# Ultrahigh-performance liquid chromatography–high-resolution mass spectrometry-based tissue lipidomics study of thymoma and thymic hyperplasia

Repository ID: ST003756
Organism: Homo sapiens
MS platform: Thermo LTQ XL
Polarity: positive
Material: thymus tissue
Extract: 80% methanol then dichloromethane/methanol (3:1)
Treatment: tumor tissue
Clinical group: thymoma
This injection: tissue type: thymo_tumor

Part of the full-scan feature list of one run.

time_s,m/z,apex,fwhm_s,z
427,758.858,4.2e4,14,1
427,758.997,3.2e4,11,-
427,759.845,2.8e4,11,-
427,759.184,2.5e4,12,-
427,760.358,2.2e4,11,2
427,1173.333,1.7e4,5,-
428,189.645,9.8e4,19,2
428,196.749,7.2e4,15,-
428,759.677,6.2e4,14,1
428,758.329,5.5e4,15,2
428,758.298,5.1e4,14,2
428,759.425,4.1e4,14,3
428,758.872,3.8e4,17,2
428,758.274,3.8e4,18,2
428,758.251,3.4e4,9,1
428,757.572,3.4e4,12,2
428,758.266,3.3e4,12,-
428,758.972,3.3e4,10,3
428,834.571,3.1e4,11,-
428,759.303,2.7e4,9,2
428,758.983,2.7e4,11,3
428,758.188,2.5e4,9,-
428,758.897,2.5e4,11,-
428,759.163,2.4e4,15,-
428,759.175,2.3e4,8,-
428,758.234,2.3e4,17,-
428,759.975,2.2e4,11,-
428,752.540,2.1e4,14,-
428,760.378,2.0e4,11,-
428,758.016,2.0e4,4,3
428,769.555,1.8e4,9,-
428,761.043,1.7e4,6,2
428,241.469,1.5e4,22,-
429,189.770,6.6e4,13,-
429,168.685,6.4e4,4,-
429,761.595,5.9e4,18,-
429,758.305,4.6e4,12,2
429,758.892,4.2e4,12,2
429,758.878,4.0e4,15,2
429,758.244,3.8e4,13,-
429,759.821,2.9e4,12,-
429,758.909,2.9e4,18,2
429,758.179,2.8e4,11,-
429,429.276,2.6e4,9,-
429,760.924,2.4e4,7,-
429,758.148,2.4e4,15,-
429,759.033,2.3e4,13,3
429,759.136,2.3e4,9,3
429,760.143,1.9e4,13,-
429,759.917,1.9e4,16,3
429,764.674,1.8e4,14,-
429,761.219,1.8e4,9,3
429,759.949,1.6e4,8,3
430,759.639,1.0e5,12,1
430,758.369,6.1e4,15,3
430,758.337,5.9e4,14,3
430,758.314,5.2e4,14,2
430,758.282,4.1e4,15,2
430,198.629,3.7e4,11,-
430,759.024,3.2e4,13,3
430,758.212,3.1e4,13,1
430,758.259,3.1e4,12,-
430,758.113,3.0e4,14,-
430,760.697,3.0e4,11,2
430,759.890,2.9e4,8,2
430,758.936,2.5e4,15,3
430,758.164,2.4e4,10,-
430,759.105,2.0e4,7,3
430,757.660,1.9e4,10,3
430,760.004,1.8e4,12,3
430,752.893,1.8e4,11,-
430,764.312,1.8e4,11,-
431,758.649,1.7e5,20,1
431,758.501,1.6e5,18,1
431,758.466,1.2e5,12,1
431,758.459,8.1e4,17,1
431,758.392,6.3e4,13,3
431,758.361,6.0e4,15,1
431,759.672,5.9e4,10,-
431,759.458,4.7e4,14,3
431,758.322,4.4e4,12,2
431,759.704,4.1e4,17,2
431,759.124,2.6e4,10,3
431,758.039,2.1e4,9,-
431,760.161,1.8e4,8,3
431,796.522,1.7e4,16,-
431,761.135,1.6e4,8,-
431,760.183,1.5e4,11,3
432,758.477,1.1e5,16,1
432,760.598,9.2e4,13,1
432,758.290,5.3e4,11,2
432,758.765,4.8e4,16,1
432,758.924,3.1e4,11,-
432,758.915,2.8e4,12,2
432,758.158,2.7e4,15,-
432,761.056,1.9e4,10,2
432,758.051,1.8e4,13,-
432,761.148,1.7e4,4,3
432,761.307,1.6e4,17,-
433,758.683,1.0e5,14,1
433,758.416,7.1e4,14,3
433,758.401,6.1e4,18,3
433,758.748,5.4e4,17,1
433,759.452,5.3e4,12,1
433,759.720,3.9e4,16,1
433,761.002,3.6e4,14,1
433,759.401,3.1e4,14,3
433,794.508,2.4e4,7,-
433,758.960,2.3e4,18,1
433,198.626,1.8e4,32,-
434,759.519,7.3e4,11,1
434,758.440,6.6e4,9,-
434,758.203,3.4e4,8,-
434,758.226,3.4e4,10,1
434,758.140,2.8e4,15,-
434,758.988,2.2e4,5,-
434,760.079,1.7e4,10,1
434,761.251,1.6e4,6,-
434,759.495,6.2e4,15,-
434,759.649,5.8e4,9,-
434,196.745,5.2e4,3,-
434,758.132,2.7e4,11,-
434,618.155,2.1e4,10,-
434,820.582,1.9e4,9,-
435,759.148,2.5e4,15,-
435,759.063,2.4e4,15,-
435,758.078,2.2e4,15,-
435,758.858,2.1e4,9,2
436,171.352,1.2e5,4,-
436,758.945,2.9e4,16,-
436,1181.748,1.8e4,12,-
436,784.201,1.7e4,6,-
437,171.464,1.0e5,8,-
437,785.549,9.6e4,6,-
437,784.500,9.5e4,11,1
437,196.750,6.1e4,4,-
437,192.855,4.6e4,12,-
437,784.462,4.4e4,14,-
437,785.676,4.0e4,7,-
437,784.312,2.4e4,11,-
437,192.977,2.3e4,12,-
437,192.984,2.0e4,14,-
437,759.290,1.8e4,7,-
437,785.416,1.8e4,10,-
437,759.906,1.5e4,11,1
438,784.487,6.8e4,10,1
438,785.642,6.7e4,15,1
438,784.455,4.2e4,11,3
438,784.437,4.0e4,13,2
438,784.904,3.7e4,13,-
438,198.636,3.6e4,12,-
438,794.528,3.0e4,5,-
438,784.268,2.9e4,11,-
438,965.860,2.2e4,6,-
438,787.142,2.2e4,14,-
438,785.243,2.1e4,7,2
438,429.273,2.1e4,6,-
438,784.877,2.1e4,9,-
438,838.545,2.0e4,19,-
439,794.513,2.6e4,42,-
439,834.620,2.6e4,15,-
439,838.559,1.8e4,11,-
439,171.575,1.8e4,10,-
439,787.018,1.5e4,6,-
440,196.148,7.3e4,16,-
440,196.752,5.3e4,9,-
440,196.399,3.3e4,16,-
440,785.456,2.6e4,11,3
440,784.863,2.4e4,11,2
440,784.989,2.3e4,6,2
440,783.069,1.7e4,4,-
441,785.514,7.1e4,9,-
441,758.432,3.0e4,8,-
441,784.326,2.8e4,14,2
441,174.243,2.3e4,6,-
441,784.302,2.2e4,13,-
441,690.506,2.2e4,14,1
441,174.354,2.1e4,11,-
441,785.160,1.7e4,7,-
441,785.109,1.7e4,8,-
441,784.173,1.7e4,10,-
441,784.529,1.1e5,13,1
441,788.592,8.4e4,13,1
441,740.555,3.1e4,6,-
441,785.720,2.6e4,13,-
441,740.492,2.6e4,9,1
441,740.546,2.6e4,11,-
441,784.892,2.3e4,8,3
441,196.274,2.2e4,11,-
441,429.281,2.2e4,7,-
441,784.968,2.0e4,7,2
441,785.390,1.9e4,10,3
441,785.423,1.9e4,5,3
442,784.684,7.5e4,14,1
442,784.480,6.2e4,13,-
442,785.497,4.2e4,12,-
442,785.686,3.9e4,17,-
442,785.701,2.3e4,9,-
442,784.334,2.0e4,4,2
442,784.277,1.7e4,13,-
